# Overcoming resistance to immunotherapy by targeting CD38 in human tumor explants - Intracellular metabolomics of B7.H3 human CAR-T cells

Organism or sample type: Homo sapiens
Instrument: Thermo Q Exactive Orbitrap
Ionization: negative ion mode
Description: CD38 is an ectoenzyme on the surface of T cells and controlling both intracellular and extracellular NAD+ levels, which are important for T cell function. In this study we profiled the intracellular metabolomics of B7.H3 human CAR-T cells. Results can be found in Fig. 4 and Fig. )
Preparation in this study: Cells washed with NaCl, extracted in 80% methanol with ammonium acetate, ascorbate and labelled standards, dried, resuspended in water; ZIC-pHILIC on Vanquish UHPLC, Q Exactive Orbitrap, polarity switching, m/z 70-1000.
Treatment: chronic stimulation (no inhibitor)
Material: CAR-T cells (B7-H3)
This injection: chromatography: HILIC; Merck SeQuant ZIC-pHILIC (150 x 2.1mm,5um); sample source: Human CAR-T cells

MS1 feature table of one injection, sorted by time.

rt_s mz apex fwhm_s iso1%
852 405.031 1.5e5 16 -
857 133.014 1.9e5 73 -
860 187.024 1.8e5 14 -
861 259.009 5.3e5 13 11
861 273.024 2.7e5 20 13
864 379.051 2.7e5 63 -
869 173.009 5.8e5 78 6
870 387.020 2.9e5 19 18
875 276.931 5.3e5 280 -
876 258.920 1.0e6 277 -
876 320.895 4.0e5 310 -
876 94.993 3.4e5 29 -
876 297.917 1.6e5 272 -
877 380.905 1.8e5 265 -
879 196.976 2.7e5 13 -
882 220.936 3.0e5 315 -
883 192.911 6.8e5 64 -
883 274.880 5.5e5 45 -
883 352.857 1.9e5 62 -
885 196.903 5.7e5 44 -
885 271.009 2.1e5 19 -
886 273.882 1.2e6 47 7
887 94.993 3.3e5 7 -
887 428.837 3.1e5 65 39
887 270.888 2.9e5 45 -
888 350.860 1.3e6 56 28
889 100.985 8.4e5 37 -
889 257.924 2.8e5 275 -
889 117.928 1.7e5 62 -
892 149.009 8.2e5 12 5
893 299.004 4.7e5 18 14
895 358.880 3.2e5 268 -
895 227.019 1.8e5 13 -
896 94.993 3.4e5 10 -
896 118.998 1.7e5 13 -
898 280.902 2.4e5 273 -
901 95.980 8.4e5 56 -
901 96.969 6.0e5 96 -
901 112.937 4.9e5 12 -
902 380.862 1.6e5 166 -
906 124.988 1.5e5 14 -
910 331.030 2.2e5 17 18
911 96.977 5.4e5 19 -
911 257.030 2.0e5 13 -
912 299.062 2.3e5 22 -
912 149.027 1.6e5 12 -
916 96.977 5.2e5 18 -
923 562.857 2.4e5 119 -
923 282.855 1.7e5 22 -
925 396.865 3.5e5 105 -
925 414.875 3.5e5 92 -
926 135.945 8.7e5 141 -
926 158.925 1.9e5 19 -
928 336.898 9.0e5 249 26
928 484.879 6.2e5 133 -
928 260.873 3.6e5 20 -
928 170.997 3.5e5 210 -
928 407.901 2.8e5 149 -
928 335.902 2.3e5 194 -
929 100.985 8.1e5 24 -
929 474.842 4.1e5 80 32
932 94.993 4.3e5 33 -
935 137.940 3.3e5 119 -
937 95.980 7.4e5 7 -
940 411.089 3.1e5 185 -
941 408.898 1.8e5 128 -
942 94.993 4.5e5 11 -
943 241.964 1.6e5 342 -
950 370.868 2.6e5 175 -
954 94.993 4.4e5 16 -
955 485.878 1.6e5 119 -
956 100.985 8.3e5 19 -
963 100.985 8.8e5 7 -
966 95.980 9.1e5 132 -
966 94.993 4.4e5 8 -
974 100.985 9.1e5 24 -
974 237.124 7.1e5 217 -
974 328.925 6.5e5 174 18
974 467.140 2.8e5 178 -
975 96.977 5.4e5 54 -
975 250.947 4.4e5 201 -
977 94.993 4.6e5 8 -
979 314.885 2.9e5 200 -
981 83.025 7.9e5 5 -
981 98.024 3.9e5 5 -
981 100.004 3.9e5 6 -
981 99.020 3.7e5 5 -
981 111.020 3.5e5 5 -
981 90.971 3.3e5 5 -
981 109.040 2.9e5 5 -
981 86.025 2.7e5 5 -
981 114.019 2.4e5 5 -
981 113.035 2.4e5 5 -
981 74.025 2.2e5 5 -
981 74.994 2.1e5 5 -
986 94.993 4.8e5 6 -
992 392.863 1.5e5 153 30
996 94.993 5.0e5 12 -
998 96.969 5.9e5 10 -
998 286.911 2.7e5 192 -
1000 208.934 6.0e5 209 -
1002 94.993 5.0e5 7 -
1002 194.939 3.2e5 284 -
1004 83.025 7.7e5 7 -
1004 111.020 3.5e5 5 -
1004 86.024 3.1e5 6 -
1004 99.020 3.0e5 5 -
1004 100.004 2.8e5 5 -
1004 109.040 2.6e5 6 -
1004 113.035 2.4e5 5 -
1004 74.024 2.1e5 6 -
1004 114.019 2.0e5 5 -
1004 74.994 1.8e5 6 -
1013 94.993 5.5e5 13 -
1013 96.977 4.8e5 13 -
1015 180.958 1.6e5 56 -
1019 96.970 5.0e5 7 -
1020 354.878 2.2e5 34 -
1022 116.959 1.8e5 338 -
1022 360.888 1.7e5 176 -
1024 233.924 2.3e5 31 -
1027 96.977 4.9e5 8 -
1028 96.970 5.9e5 23 -
1028 154.959 2.5e5 200 -
1028 239.140 1.6e5 36 20
1039 172.970 3.9e5 216 -
1039 313.930 2.4e5 28 -
1040 254.918 2.4e5 127 -
1042 376.860 2.0e5 32 -
1043 281.150 1.6e5 41 -
1044 244.905 3.8e5 44 -
1047 122.967 8.9e5 8 -
1047 310.877 3.6e5 46 -
1050 94.993 5.9e5 21 -
1051 408.854 2.1e5 11 -
1051 456.834 2.0e5 14 -
1052 163.072 3.1e5 18 -
1052 640.780 2.0e5 7 -
1053 693.764 1.9e5 7 -
1053 726.749 1.7e5 6 -
1053 620.783 1.7e5 6 -
1053 746.744 1.6e5 7 -
1056 96.969 5.5e5 21 -
1056 178.934 2.4e5 43 -
1056 194.952 1.8e5 40 -
1057 204.913 3.5e5 44 -
1057 134.985 2.0e5 9 -
1058 101.060 1.6e5 19 -
1059 909.035 2.3e5 6 -
1059 567.801 1.5e5 9 -
1060 266.928 4.1e5 18 -
1060 478.856 3.7e5 7 -
1061 162.904 4.2e5 7 -
1061 331.893 3.0e5 5 -
1061 82.973 2.5e5 7 -
1061 169.098 2.2e5 26 -
1063 91.022 6.2e5 114 -
1063 350.869 4.6e5 9 -
1063 200.957 4.0e5 16 -
1064 228.916 5.8e5 8 -
1064 96.977 5.6e5 109 -
1065 100.982 3.1e5 10 -
1066 931.193 1.0e6 13 -
1066 838.394 8.8e5 21 -
1066 767.750 8.5e5 17 -
1066 454.851 8.4e5 18 -
1066 376.906 7.3e5 19 -
1066 376.886 6.4e5 15 -
1066 162.904 5.5e5 16 -
1066 739.427 4.7e5 9 -
1066 76.198 4.5e5 23 -
1067 303.908 1.3e6 16 -
1067 813.736 1.1e6 15 -
1067 389.876 1.0e6 24 -
1067 237.931 8.7e5 8 -
1067 82.974 7.9e5 11 -
1067 402.883 7.6e5 18 -
1067 417.860 6.3e5 15 -
1067 246.897 5.7e5 25 -
1067 185.975 5.0e5 25 -
1067 392.854 4.8e5 15 -
1067 386.880 3.8e5 7 -
1067 83.725 3.7e5 19 -
1067 163.994 3.6e5 10 -
1068 878.210 1.3e6 16 65
1068 256.926 1.3e6 28 -
1068 719.096 1.1e6 18 -
1068 601.804 1.0e6 17 -
1068 873.714 1.0e6 17 -
1068 683.775 1.0e6 14 -
1068 270.941 8.9e5 22 -
1068 343.896 8.5e5 22 -
1068 895.704 7.8e5 18 -
1068 162.969 6.9e5 13 -
1068 527.328 6.6e5 18 -
1068 323.904 6.1e5 17 -
1068 931.024 5.5e5 14 -
1068 73.977 5.5e5 21 -
1068 73.978 5.4e5 22 -
1068 810.072 5.0e5 6 -
1068 161.976 5.0e5 10 -
1068 732.761 4.7e5 9 -
1068 306.921 4.7e5 38 -
1068 82.087 4.6e5 17 -
1068 85.752 4.4e5 15 -
1068 230.947 4.3e5 8 -
1068 687.279 3.7e5 11 -
1069 951.191 1.3e6 8 -
1069 171.960 1.1e6 28 -
1069 204.970 1.1e6 25 -
1069 732.427 1.1e6 15 -
1069 454.350 9.9e5 9 -
1069 966.347 8.6e5 10 -
1069 79.865 8.1e5 16 -
1069 817.399 7.3e5 16 -
1069 655.289 7.2e5 7 -
1069 984.174 6.7e5 14 -
1069 944.358 6.7e5 21 -
1069 183.983 6.6e5 10 -
1069 754.752 6.2e5 22 -
1069 705.772 6.1e5 13 -
1069 165.973 6.0e5 11 -
1069 254.927 5.9e5 22 -
1069 708.273 5.3e5 7 -
1069 79.863 5.3e5 17 -
1069 468.854 5.2e5 23 -
1069 697.107 4.9e5 16 -
1069 979.677 4.6e5 8 -
1069 103.411 4.5e5 22 -
1069 82.085 4.4e5 16 -
1069 540.819 4.1e5 21 -
1069 85.751 4.1e5 16 -
1069 100.218 4.0e5 23 -
1069 182.923 2.4e5 20 -
1071 335.397 1.2e6 15 -
1071 749.764 1.1e6 17 -
1071 754.419 1.1e6 16 -
1071 91.639 1.1e6 18 -
1071 692.783 1.0e6 19 -
1071 91.637 9.4e5 18 -
1071 874.048 7.1e5 23 -
1071 803.071 7.0e5 21 81
1071 124.971 6.3e5 19 -
1071 76.200 6.1e5 13 -
1071 103.413 6.1e5 21 -
1071 896.037 6.1e5 10 -
1071 354.891 5.9e5 21 -
1071 286.890 5.4e5 23 -
1071 373.884 4.7e5 29 -
1071 242.944 4.6e5 14 -
1071 70.311 4.2e5 23 -
1071 482.870 4.2e5 19 -
1071 87.972 4.2e5 18 -
1071 87.974 3.3e5 14 -
1072 580.311 1.3e6 15 91
1072 296.918 1.2e6 24 -
1072 898.207 1.1e6 18 -
1072 590.813 1.0e6 21 -
1072 82.974 1.0e6 9 -
1072 190.943 1.0e6 28 -
1072 648.117 9.3e5 19 -
1072 384.875 8.8e5 18 -
1072 420.863 8.6e5 19 -
1072 768.084 7.1e5 16 -
1072 102.989 6.8e5 30 -
1072 70.312 5.0e5 21 -
1072 586.816 4.1e5 15 -
1072 146.979 3.4e5 16 -
1072 93.860 2.5e5 11 -
1073 966.013 1.3e6 14 -
1073 860.383 1.2e6 15 91
1073 362.890 1.2e6 16 -
1073 866.719 1.1e6 17 -
1073 387.877 9.2e5 11 -
1073 782.077 6.6e5 9 -
1073 931.357 6.3e5 17 -
1073 228.838 5.5e5 18 -
1073 416.898 4.8e5 23 -
1073 349.389 4.4e5 17 -
1073 434.855 4.4e5 13 -
1073 229.021 4.2e5 8 -
1074 400.895 1.4e6 23 -
1074 789.740 1.0e6 13 111
1074 825.395 9.6e5 11 -
1074 909.034 8.4e5 15 84
1074 661.449 7.6e5 13 -
1074 180.926 7.5e5 8 -
1074 838.729 7.3e5 18 -
1074 314.918 7.3e5 22 -
1074 356.903 7.1e5 23 -
1074 101.989 7.0e5 30 -
1074 919.700 6.9e5 14 -
1074 205.965 5.4e5 15 -
1074 653.794 5.2e5 10 -
1075 188.956 1.1e6 25 -
1075 855.728 8.7e5 17 -
1075 402.371 7.6e5 16 -
1075 163.015 5.6e5 24 -
1075 186.972 4.3e5 29 -
1075 923.363 4.2e5 10 -
1075 449.859 3.2e5 9 -
1076 310.934 8.6e5 25 -
1076 162.969 8.2e5 16 -
1076 100.001 6.9e5 24 -
1076 100.988 5.2e5 11 -
1076 271.937 4.3e5 10 -
1076 91.740 2.7e5 22 -
1078 334.922 4.8e5 10 -
1078 180.970 4.1e5 8 -
1078 145.979 3.2e5 25 -
1078 331.893 3.2e5 9 -
1079 979.344 1.1e6 17 -
1079 315.401 9.4e5 22 22
1079 825.061 8.2e5 23 -
1079 852.720 4.5e5 14 -
1079 100.982 4.5e5 11 -
1079 120.972 4.3e5 149 -
1080 228.916 5.2e5 9 -
1080 84.990 2.0e5 10 -
1081 208.953 3.9e5 28 -
1082 372.893 4.6e5 17 -
1082 352.861 2.9e5 7 -
1082 434.855 2.7e5 10 -
1083 163.994 2.8e5 10 -
1083 240.949 2.2e5 16 -
1083 412.885 2.1e5 10 -
1083 438.864 2.0e5 9 -
1084 122.972 3.7e5 6 -
1084 478.856 3.3e5 8 -
1086 273.924 1.7e5 6 -
1086 233.923 1.6e5 8 -
1088 266.928 5.2e5 20 -
1088 949.349 2.1e5 6 -
1088 931.025 1.9e5 5 -
1089 900.694 3.1e5 3 -
1089 830.050 2.8e5 7 -
1089 938.677 1.9e5 9 -
1090 852.711 4.2e5 8 -
1090 905.692 3.3e5 10 -
1090 865.372 2.8e5 8 -
1090 724.087 2.7e5 10 -
1090 100.989 2.7e5 8 -
1090 808.061 2.6e5 8 -
1090 794.729 2.5e5 8 -
1090 418.838 2.2e5 15 -
1090 991.660 1.9e5 6 -
1091 693.763 7.4e5 10 36
1091 746.745 5.8e5 9 -
1091 799.727 5.2e5 12 25
1091 832.713 5.1e5 8 -
1091 779.732 4.6e5 10 28
1091 567.801 4.2e5 14 -
1091 843.384 3.6e5 7 -
1091 587.797 3.5e5 7 -
1091 885.695 3.5e5 10 24
1091 737.417 2.9e5 6 -
1091 729.411 2.6e5 6 -
1091 688.765 2.3e5 8 -
1093 408.854 1.4e6 14 13
1093 355.872 1.3e6 15 -
1093 673.767 8.4e5 10 -
1093 640.780 7.9e5 9 17
1093 726.748 6.7e5 8 -
1093 914.025 2.5e5 8 -
1093 759.409 2.3e5 9 -
1093 860.697 2.2e5 7 -
1093 461.836 2.2e5 13 -
1093 674.269 2.0e5 8 -
1093 870.698 1.8e5 7 -
1093 800.054 1.8e5 8 -
1093 500.823 1.8e5 14 -
1093 848.711 1.6e5 6 -
1093 876.022 1.5e5 6 -
1094 522.805 1.1e6 14 8
1094 375.868 1.0e6 16 13
1094 840.702 8.1e5 9 -
1094 620.784 7.8e5 12 21
1094 734.735 7.6e5 8 16
1094 562.798 6.8e5 14 -
1094 946.667 4.9e5 10 17
1094 681.754 4.8e5 9 28
1094 787.718 3.4e5 8 27
1094 807.715 2.4e5 8 -
1094 835.375 2.3e5 6 -
1094 328.887 2.1e5 13 -
1094 342.882 1.8e5 9 -
1095 628.771 1.1e6 12 12
1095 284.897 4.8e5 16 -
1095 701.750 4.5e5 8 31
1095 648.767 3.9e5 8 23
1095 754.733 3.4e5 7 -
1095 180.932 3.1e5 13 -
1095 288.895 2.4e5 18 -
1095 222.923 2.2e5 15 -
1095 868.686 1.7e5 7 -
1095 668.763 1.6e5 13 -
1095 818.712 1.6e5 6 -
1095 100.982 1.5e5 7 -
1096 156.952 4.0e5 19 -
1096 689.741 3.6e5 7 21
